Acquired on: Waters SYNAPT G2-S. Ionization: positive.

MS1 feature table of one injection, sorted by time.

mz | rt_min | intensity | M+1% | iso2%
811.5806 | 4.75 | 4.4e2 | - | -
691.4886 | 4.75 | 3.7e2 | - | -
803.6491 | 4.83 | 1.2e3 | - | -
209.0074 | 4.83 | 6.7e2 | - | -
773.5834 | 4.83 | 5.7e2 | - | -
603.5341 | 4.83 | 5.7e2 | 63 | -
763.2067 | 4.83 | 4.9e2 | - | -
790.5969 | 4.83 | 4.8e2 | - | -
458.2754 | 4.83 | 4.3e2 | - | -
782.7147 | 4.83 | 3.6e2 | - | -
845.6770 | 4.89 | 1.2e3 | - | -
149.0236 | 4.89 | 1.0e3 | - | -
832.6827 | 4.89 | 1.0e3 | - | -
472.3566 | 4.89 | 8.6e2 | - | -
818.6554 | 4.89 | 8.6e2 | - | -
813.6096 | 4.89 | 7.2e2 | - | -
816.6389 | 4.89 | 7.1e2 | - | -
401.2640 | 4.89 | 6.8e2 | - | -
645.2383 | 4.89 | 6.5e2 | - | -
393.3034 | 4.89 | 6.2e2 | - | -
649.4228 | 4.89 | 4.5e2 | - | -
805.4115 | 4.89 | 4.4e2 | - | -
577.3612 | 4.89 | 4.2e2 | - | -
374.3286 | 4.89 | 4.1e2 | - | -
227.2000 | 4.89 | 3.4e2 | - | -
379.1940 | 4.89 | 3.3e2 | - | -
787.6172 | 4.95 | 9.2e2 | 75 | 85
789.6433 | 4.95 | 8.6e2 | - | -
395.1653 | 4.95 | 8.5e2 | - | -
581.3165 | 4.95 | 8.1e2 | - | -
365.2761 | 4.95 | 7.8e2 | - | -
665.4581 | 4.95 | 7.1e2 | - | -
839.6481 | 4.95 | 6.4e2 | - | -
603.5246 | 4.95 | 6.0e2 | - | -
837.5937 | 4.95 | 5.9e2 | - | -
439.1981 | 4.95 | 5.2e2 | - | -
703.4143 | 4.95 | 5.0e2 | - | -
819.6698 | 4.95 | 4.6e2 | - | -
799.6102 | 4.95 | 3.9e2 | - | -
577.5176 | 4.95 | 3.3e2 | - | -
136.0619 | 4.95 | 3.1e2 | - | -
731.1310 | 5.03 | 1.2e3 | - | -
719.5203 | 5.03 | 6.3e2 | - | -
401.2672 | 5.03 | 6.1e2 | - | -
498.2368 | 5.03 | 5.6e2 | - | -
179.0350 | 5.03 | 5.3e2 | - | -
760.5843 | 5.03 | 5.2e2 | - | -
520.3291 | 5.03 | 5.1e2 | - | -
473.3468 | 5.03 | 3.7e2 | - | -
718.5218 | 5.03 | 3.4e2 | - | -
789.5943 | 5.03 | 3.0e2 | - | -
347.1795 | 5.09 | 1.0e3 | - | -
829.6506 | 5.09 | 1.0e3 | - | -
814.6223 | 5.09 | 8.8e2 | - | -
839.6262 | 5.09 | 7.6e2 | - | -
413.2604 | 5.09 | 5.4e2 | - | -
517.3502 | 5.09 | 5.0e2 | - | -
427.3878 | 5.09 | 4.7e2 | - | -
577.3760 | 5.09 | 4.5e2 | - | -
431.0839 | 5.09 | 4.4e2 | - | -
367.1526 | 5.09 | 4.4e2 | - | -
438.3132 | 5.09 | 4.2e2 | - | -
824.5537 | 5.09 | 4.1e2 | - | -
635.4086 | 5.09 | 4.1e2 | - | -
403.3588 | 5.09 | 4.0e2 | - | -
399.3569 | 5.09 | 3.8e2 | - | -
552.5057 | 5.09 | 3.6e2 | - | -
679.4344 | 5.09 | 3.5e2 | - | -
283.1763 | 5.09 | 3.2e2 | - | -
541.2616 | 5.17 | 1.1e3 | - | -
472.3516 | 5.17 | 1.1e3 | - | -
761.3891 | 5.17 | 6.5e2 | - | -
357.2402 | 5.17 | 4.8e2 | - | -
753.4710 | 5.17 | 4.3e2 | - | -
405.2235 | 5.17 | 4.0e2 | - | -
776.5846 | 5.17 | 3.9e2 | - | -
264.1944 | 5.17 | 3.9e2 | - | -
785.5690 | 5.17 | 3.7e2 | - | -
773.5662 | 5.17 | 3.1e2 | - | -
813.6220 | 5.23 | 1.0e3 | - | -
640.5863 | 5.23 | 8.3e2 | - | -
790.6421 | 5.23 | 5.8e2 | - | -
282.0498 | 5.23 | 5.1e2 | - | -
652.4068 | 5.23 | 4.9e2 | - | -
737.4779 | 5.23 | 4.5e2 | - | -
735.5289 | 5.23 | 4.0e2 | - | -
129.1028 | 5.23 | 4.0e2 | - | -
836.5857 | 5.23 | 3.9e2 | - | -
746.5347 | 5.23 | 2.7e2 | - | -
629.3109 | 5.31 | 7.8e2 | - | -
846.7089 | 5.31 | 7.8e2 | - | -
247.2155 | 5.31 | 6.3e2 | - | -
811.5978 | 5.31 | 6.2e2 | - | -
717.3581 | 5.31 | 5.8e2 | - | -
483.1783 | 5.31 | 5.1e2 | - | -
195.1212 | 5.31 | 4.3e2 | - | -
454.2115 | 5.31 | 4.2e2 | - | -
706.5084 | 5.31 | 3.9e2 | - | -
607.3856 | 5.37 | 7.6e2 | - | -
567.3250 | 5.37 | 7.0e2 | - | -
